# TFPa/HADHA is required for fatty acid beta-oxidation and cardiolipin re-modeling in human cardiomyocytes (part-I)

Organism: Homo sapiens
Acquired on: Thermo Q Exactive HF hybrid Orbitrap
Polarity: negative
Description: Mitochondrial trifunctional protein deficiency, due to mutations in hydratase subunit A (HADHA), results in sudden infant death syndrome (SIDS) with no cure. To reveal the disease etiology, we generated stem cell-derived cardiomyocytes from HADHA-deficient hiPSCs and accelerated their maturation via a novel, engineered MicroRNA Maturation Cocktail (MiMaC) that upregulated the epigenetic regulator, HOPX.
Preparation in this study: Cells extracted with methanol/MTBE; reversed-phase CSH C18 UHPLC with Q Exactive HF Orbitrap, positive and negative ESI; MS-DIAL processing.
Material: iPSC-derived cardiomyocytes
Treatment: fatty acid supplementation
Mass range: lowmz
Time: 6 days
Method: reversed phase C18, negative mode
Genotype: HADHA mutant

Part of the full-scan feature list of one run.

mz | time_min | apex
445.2548 | 2.43 | 6.2e5
101.9325 | 2.43 | 4.7e5
317.2251 | 2.43 | 4.3e5
246.9812 | 2.43 | 4.2e5
220.0197 | 2.43 | 4.1e5
505.3755 | 2.43 | 3.7e5
201.0249 | 2.43 | 3.5e5
117.9274 | 2.43 | 3.4e5
328.9843 | 2.43 | 3.2e5
365.2309 | 2.43 | 3.2e5
122.0348 | 2.43 | 3.1e5
466.2994 | 2.43 | 2.6e5
481.3311 | 2.43 | 2.4e5
181.0086 | 2.43 | 2.1e5
585.4869 | 2.43 | 1.9e5
431.2391 | 2.43 | 1.8e5
433.3355 | 2.43 | 1.8e5
381.0092 | 2.43 | 1.6e5
521.2410 | 2.43 | 1.6e5
527.2581 | 2.43 | 1.4e5
275.5756 | 2.43 | 1.4e5
120.0191 | 2.43 | 1.4e5
326.2702 | 2.43 | 1.4e5
222.0167 | 2.43 | 1.4e5
387.0258 | 2.43 | 1.2e5
349.2360 | 2.44 | 4.8e5
563.5051 | 2.44 | 2.4e5
305.0231 | 2.44 | 2.3e5
439.2380 | 2.44 | 2.2e5
345.0152 | 2.44 | 1.5e5
319.2225 | 2.44 | 1.3e5
327.2540 | 2.45 | 6.9e5
449.3123 | 2.45 | 2.3e5
137.0345 | 2.45 | 1.5e5
269.0881 | 2.45 | 1.4e5
156.9800 | 2.46 | 3.2e5
110.0348 | 2.46 | 1.2e5
102.9307 | 2.46 | 1.2e5
425.2911 | 2.46 | 4.9e5
141.0000 | 2.46 | 4.8e5
212.9260 | 2.46 | 1.8e5
376.1865 | 2.46 | 1.3e5
316.1042 | 2.46 | 1.2e5
212.1306 | 2.47 | 7.3e5
212.0214 | 2.47 | 4.5e5
212.0557 | 2.47 | 2.6e5
165.9782 | 2.48 | 1.6e5
121.0283 | 2.48 | 1.3e5
212.0590 | 2.50 | 3.9e5
112.9844 | 2.50 | 2.1e5
389.2911 | 2.51 | 9.9e5
375.2752 | 2.51 | 2.0e5
212.0966 | 2.54 | 1.4e5
465.3223 | 2.55 | 1.8e5
127.0001 | 2.55 | 7.9e5
439.3068 | 2.55 | 2.5e5
131.0352 | 2.55 | 1.4e5
211.2259 | 2.55 | 1.3e5
212.1330 | 2.56 | 6.7e5
391.2627 | 2.56 | 3.5e5
212.9284 | 2.56 | 1.2e5
303.2331 | 2.58 | 1.6e5
215.8959 | 2.58 | 1.3e5
134.8935 | 2.59 | 2.8e5
212.0966 | 2.59 | 1.4e5
319.2642 | 2.60 | 2.3e5
121.9428 | 2.60 | 1.9e5
192.9578 | 2.60 | 1.5e5
119.9458 | 2.61 | 5.0e5
114.9350 | 2.61 | 2.5e5
141.0000 | 2.62 | 4.4e5
143.9145 | 2.62 | 1.9e5
212.1307 | 2.64 | 7.3e5
215.8995 | 2.64 | 1.4e5
401.2909 | 2.69 | 3.9e5
118.0035 | 2.69 | 1.9e5
116.9273 | 2.70 | 7.7e5
121.9428 | 2.70 | 1.9e5
106.0398 | 2.71 | 5.1e5
215.8962 | 2.71 | 1.4e5
208.3535 | 2.71 | 1.3e5
215.0094 | 2.73 | 1.2e5
143.9903 | 2.75 | 2.3e5
212.1282 | 2.76 | 5.6e5
242.1760 | 2.76 | 2.5e5
115.0289 | 2.76 | 1.3e5
140.9999 | 2.76 | 4.9e5
212.0523 | 2.77 | 1.7e5
165.0400 | 2.78 | 1.5e5
223.0279 | 2.79 | 8.6e5
116.9273 | 2.79 | 8.0e5
240.0582 | 2.79 | 4.7e5
132.0191 | 2.79 | 4.4e5
241.0562 | 2.79 | 4.1e5
581.1406 | 2.79 | 1.9e5
224.0273 | 2.79 | 1.4e5
212.9266 | 2.79 | 1.9e5
243.9530 | 2.79 | 1.3e5
297.0471 | 2.79 | 1.2e5
215.8996 | 2.81 | 1.3e5
222.9363 | 2.83 | 1.4e5
212.0489 | 2.83 | 1.2e5
212.0213 | 2.84 | 5.0e5
116.9273 | 2.85 | 7.6e5
212.0148 | 2.85 | 4.9e5
395.2954 | 2.85 | 2.0e5
215.8966 | 2.85 | 1.4e5
119.9458 | 2.87 | 4.9e5
212.1342 | 2.87 | 4.3e5
208.3505 | 2.87 | 1.4e5
473.3061 | 2.88 | 1.3e5
114.9350 | 2.90 | 2.2e5
457.1880 | 2.91 | 2.6e5
212.1007 | 2.91 | 1.3e5
242.1759 | 2.92 | 3.2e5
136.0505 | 2.92 | 1.2e5
139.0057 | 2.93 | 5.3e5
120.0555 | 2.93 | 5.3e5
181.0085 | 2.93 | 1.9e5
188.9709 | 2.93 | 1.9e5
171.1017 | 2.93 | 1.5e5
115.9195 | 2.94 | 1.0e6
127.0000 | 2.94 | 9.3e5
449.3121 | 2.94 | 7.3e5
344.1354 | 2.94 | 5.1e5
132.0556 | 2.94 | 3.8e5
220.0197 | 2.94 | 3.3e5
299.0060 | 2.94 | 2.7e5
101.0793 | 2.94 | 2.2e5
404.1598 | 2.94 | 2.1e5
133.0395 | 2.94 | 2.0e5
102.9307 | 2.94 | 2.0e5
160.9727 | 2.94 | 1.8e5
204.9700 | 2.94 | 1.7e5
316.1043 | 2.94 | 1.7e5
302.0885 | 2.94 | 1.7e5
110.0347 | 2.94 | 1.7e5
223.0197 | 2.94 | 1.6e5
332.2700 | 2.94 | 1.6e5
100.8285 | 2.94 | 1.0e6
491.3596 | 2.94 | 8.9e5
325.1843 | 2.94 | 6.0e5
101.0772 | 2.94 | 5.2e5
141.0000 | 2.94 | 4.8e5
293.1758 | 2.94 | 4.8e5
627.5574 | 2.94 | 2.9e5
339.1995 | 2.94 | 2.9e5
328.9843 | 2.94 | 2.6e5
142.0400 | 2.94 | 2.4e5
599.5260 | 2.94 | 2.2e5
443.2100 | 2.94 | 1.8e5
212.0859 | 2.95 | 9.7e5
212.0846 | 2.95 | 8.5e5
202.9868 | 2.95 | 4.5e5
212.0899 | 2.95 | 4.3e5
230.0487 | 2.95 | 2.6e5
116.9196 | 2.95 | 2.3e5
108.0191 | 2.95 | 1.5e5
381.0093 | 2.95 | 1.5e5
212.0220 | 2.96 | 2.9e5
121.0395 | 2.96 | 2.2e5
141.0521 | 2.96 | 1.4e5
107.0238 | 2.97 | 2.1e5
270.9748 | 2.97 | 1.2e5
373.2960 | 2.98 | 4.2e5
112.9844 | 2.98 | 2.4e5
211.2268 | 2.98 | 1.8e5
212.9265 | 2.98 | 1.7e5
116.9333 | 2.98 | 1.4e5
243.9530 | 3.00 | 1.4e5
381.3374 | 3.01 | 2.3e5
215.8992 | 3.01 | 1.4e5
212.0204 | 3.02 | 6.2e5
121.9428 | 3.03 | 1.7e5
114.9350 | 3.04 | 2.7e5
208.3507 | 3.04 | 1.4e5
215.8965 | 3.04 | 1.3e5
303.2330 | 3.04 | 1.2e5
453.3222 | 3.05 | 3.4e5
284.9906 | 3.05 | 1.5e5
467.3378 | 3.06 | 5.4e5
134.8935 | 3.06 | 2.7e5
301.2535 | 3.06 | 2.4e5
115.0752 | 3.06 | 1.2e5
122.0347 | 3.07 | 2.3e5
156.9800 | 3.07 | 4.4e5
109.0395 | 3.07 | 4.0e5
342.3015 | 3.07 | 2.0e5
383.1748 | 3.07 | 1.6e5
507.3770 | 3.07 | 1.4e5
141.0522 | 3.07 | 1.2e5
159.9746 | 3.08 | 7.9e5
132.0191 | 3.08 | 5.3e5
399.3115 | 3.08 | 4.7e5
508.3493 | 3.08 | 2.5e5
117.9274 | 3.08 | 2.3e5
101.9325 | 3.09 | 5.5e5
220.0196 | 3.09 | 5.1e5
395.2644 | 3.09 | 4.7e5
311.1686 | 3.09 | 4.2e5
282.2521 | 3.09 | 2.1e5
316.1041 | 3.09 | 2.0e5
473.2823 | 3.09 | 1.9e5
222.0167 | 3.09 | 1.9e5
198.0587 | 3.09 | 1.9e5
102.9307 | 3.09 | 1.8e5
415.3062 | 3.09 | 1.7e5
111.0187 | 3.09 | 1.6e5
166.0321 | 3.09 | 1.6e5
293.1762 | 3.10 | 8.1e5
515.3506 | 3.10 | 7.4e5
381.3122 | 3.10 | 3.3e5
114.3292 | 3.10 | 3.3e5
448.2742 | 3.10 | 3.2e5
423.2257 | 3.10 | 3.1e5
483.3280 | 3.10 | 3.0e5
460.3261 | 3.10 | 2.9e5
405.2593 | 3.10 | 2.7e5
687.5790 | 3.10 | 2.1e5
482.3333 | 3.10 | 1.7e5
523.2563 | 3.10 | 1.5e5
289.1779 | 3.10 | 9.3e5
277.5297 | 3.10 | 8.3e5
319.2408 | 3.10 | 7.0e5
212.0202 | 3.10 | 6.9e5
214.0807 | 3.10 | 6.7e5
343.2854 | 3.10 | 6.2e5
141.0001 | 3.10 | 5.1e5
402.3126 | 3.10 | 5.1e5
339.1997 | 3.10 | 3.9e5
323.2563 | 3.10 | 1.5e5
671.5215 | 3.11 | 1.0e6
281.9574 | 3.11 | 6.6e5
441.2533 | 3.11 | 5.2e5
227.2014 | 3.11 | 4.8e5
665.5046 | 3.11 | 2.3e5
343.2193 | 3.11 | 2.3e5
332.2701 | 3.11 | 1.7e5
212.1293 | 3.12 | 9.2e5
481.3307 | 3.12 | 6.7e5
729.6266 | 3.12 | 4.9e5
304.2436 | 3.12 | 2.2e5
427.2372 | 3.12 | 2.0e5
265.1479 | 3.12 | 1.5e5
439.2838 | 3.12 | 4.3e5
542.3700 | 3.12 | 2.2e5
160.9729 | 3.12 | 2.0e5
144.0556 | 3.14 | 3.9e5
403.3065 | 3.15 | 1.0e6
142.0192 | 3.15 | 2.7e5
121.0395 | 3.15 | 2.1e5
246.9811 | 3.15 | 1.8e5
212.1329 | 3.17 | 7.3e5
211.2263 | 3.17 | 1.7e5
212.9278 | 3.17 | 1.7e5
393.2842 | 3.18 | 2.5e5
525.4162 | 3.18 | 5.4e5
511.4005 | 3.18 | 2.7e5
501.3723 | 3.18 | 2.7e5
447.3845 | 3.18 | 2.6e5
528.3908 | 3.18 | 1.9e5
208.3535 | 3.18 | 1.5e5
479.3740 | 3.20 | 2.4e5
443.3378 | 3.21 | 1.4e5
477.3587 | 3.22 | 2.7e5
143.9903 | 3.22 | 2.0e5
104.3303 | 3.22 | 1.3e5
457.2879 | 3.22 | 1.3e5
118.9682 | 3.22 | 1.2e5
435.3482 | 3.23 | 3.0e5
121.9428 | 3.23 | 1.6e5
439.2835 | 3.23 | 1.3e5
134.8935 | 3.23 | 1.3e5
471.3248 | 3.24 | 1.3e5
142.0399 | 3.24 | 2.1e5
212.1000 | 3.25 | 1.4e5
114.9350 | 3.26 | 2.8e5
445.3689 | 3.26 | 1.6e5
509.3848 | 3.27 | 1.6e5
243.9530 | 3.27 | 1.3e5
214.0805 | 3.27 | 5.6e5
523.4007 | 3.27 | 2.6e5
645.1309 | 3.28 | 5.1e5
119.9458 | 3.28 | 4.7e5
166.0395 | 3.28 | 2.9e5
463.3796 | 3.28 | 2.0e5
499.3564 | 3.28 | 1.9e5
315.0748 | 3.29 | 1.0e6
655.1598 | 3.29 | 8.4e5
297.0470 | 3.29 | 8.1e5
115.9195 | 3.29 | 7.9e5
223.0279 | 3.29 | 4.8e5
116.9712 | 3.29 | 2.9e5
149.0085 | 3.29 | 2.5e5
240.0583 | 3.29 | 2.2e5
672.1500 | 3.29 | 2.0e5
241.0562 | 3.29 | 1.9e5
673.1515 | 3.29 | 1.8e5
299.0436 | 3.29 | 1.6e5
192.9578 | 3.29 | 1.3e5
395.2651 | 3.30 | 1.5e5
114.9350 | 3.30 | 2.5e5
212.0524 | 3.30 | 1.7e5
258.2518 | 3.31 | 1.7e5
156.0115 | 3.32 | 4.9e5
137.0345 | 3.32 | 1.3e5
445.3534 | 3.32 | 1.3e5
123.9008 | 3.32 | 1.3e5
187.0090 | 3.32 | 1.2e5
262.9761 | 3.33 | 2.0e5
286.1115 | 3.33 | 1.3e5
331.2673 | 3.33 | 9.0e5
112.9844 | 3.33 | 7.9e5
230.0487 | 3.33 | 7.8e5
188.9709 | 3.33 | 5.6e5
184.0427 | 3.33 | 5.4e5
405.3037 | 3.33 | 4.0e5
351.2518 | 3.33 | 3.5e5
987.4018 | 3.33 | 3.3e5
365.2673 | 3.33 | 3.0e5
587.5080 | 3.33 | 2.9e5
285.2707 | 3.33 | 2.8e5
127.0364 | 3.33 | 2.6e5
276.9916 | 3.33 | 2.5e5
270.9749 | 3.33 | 2.5e5
105.0433 | 3.33 | 2.3e5
236.0948 | 3.33 | 1.9e5
174.9531 | 3.33 | 1.7e5
323.2205 | 3.33 | 1.7e5
166.0320 | 3.33 | 1.6e5
235.8513 | 3.33 | 1.6e5
256.9591 | 3.33 | 1.6e5
337.2360 | 3.33 | 1.4e5
407.2835 | 3.33 | 1.3e5
166.9829 | 3.33 | 1.2e5
194.9880 | 3.33 | 1.2e5
293.1759 | 3.34 | 7.8e5
202.9868 | 3.34 | 7.0e5
104.9318 | 3.34 | 6.9e5
358.1511 | 3.34 | 6.6e5
214.0797 | 3.34 | 5.5e5
615.5395 | 3.34 | 5.5e5
571.1658 | 3.34 | 5.0e5
103.2630 | 3.34 | 4.3e5
416.2841 | 3.34 | 3.9e5
241.2169 | 3.34 | 3.8e5
344.1353 | 3.34 | 3.6e5
141.0521 | 3.34 | 3.5e5
311.2955 | 3.34 | 3.4e5
235.8438 | 3.34 | 3.4e5
104.8225 | 3.34 | 2.9e5
316.1040 | 3.34 | 2.5e5
103.3745 | 3.34 | 2.4e5
122.0347 | 3.34 | 2.3e5
269.0882 | 3.34 | 2.0e5
298.1300 | 3.34 | 2.0e5
302.0885 | 3.34 | 1.9e5
171.1017 | 3.34 | 1.7e5
104.9340 | 3.34 | 1.7e5
291.0074 | 3.34 | 1.6e5
117.0446 | 3.34 | 1.6e5
171.0665 | 3.34 | 1.5e5
236.9711 | 3.34 | 1.5e5
705.5536 | 3.34 | 1.4e5
218.0061 | 3.34 | 1.4e5
232.3403 | 3.34 | 1.3e5
297.2436 | 3.34 | 1.3e5
658.4003 | 3.34 | 1.2e5
389.2909 | 3.35 | 2.7e5
815.4886 | 3.35 | 2.0e5
133.0395 | 3.35 | 1.7e5
115.0752 | 3.35 | 1.5e5
383.1745 | 3.35 | 1.4e5
171.1381 | 3.35 | 1.3e5
157.0861 | 3.35 | 1.2e5
1043.3374 | 3.36 | 3.0e5
215.8997 | 3.36 | 1.4e5
253.2171 | 3.36 | 1.3e5
115.9195 | 3.38 | 6.7e5
791.4876 | 3.38 | 3.6e5
923.5064 | 3.38 | 1.4e5
159.9779 | 3.38 | 1.4e5
287.9944 | 3.38 | 1.4e5
136.0504 | 3.39 | 1.5e5
211.2263 | 3.39 | 1.5e5
106.0398 | 3.40 | 5.4e5
212.0967 | 3.40 | 1.3e5
116.9273 | 3.41 | 7.8e5
369.2408 | 3.41 | 4.2e5
139.0059 | 3.41 | 2.4e5
134.8935 | 3.41 | 1.8e5
243.9530 | 3.41 | 1.5e5
451.3429 | 3.41 | 1.3e5
765.4720 | 3.41 | 1.2e5
865.5037 | 3.42 | 1.3e5
108.0191 | 3.42 | 1.2e5
116.9712 | 3.43 | 2.5e5
461.3638 | 3.44 | 6.0e5
483.3611 | 3.44 | 1.6e5
212.0208 | 3.45 | 6.6e5
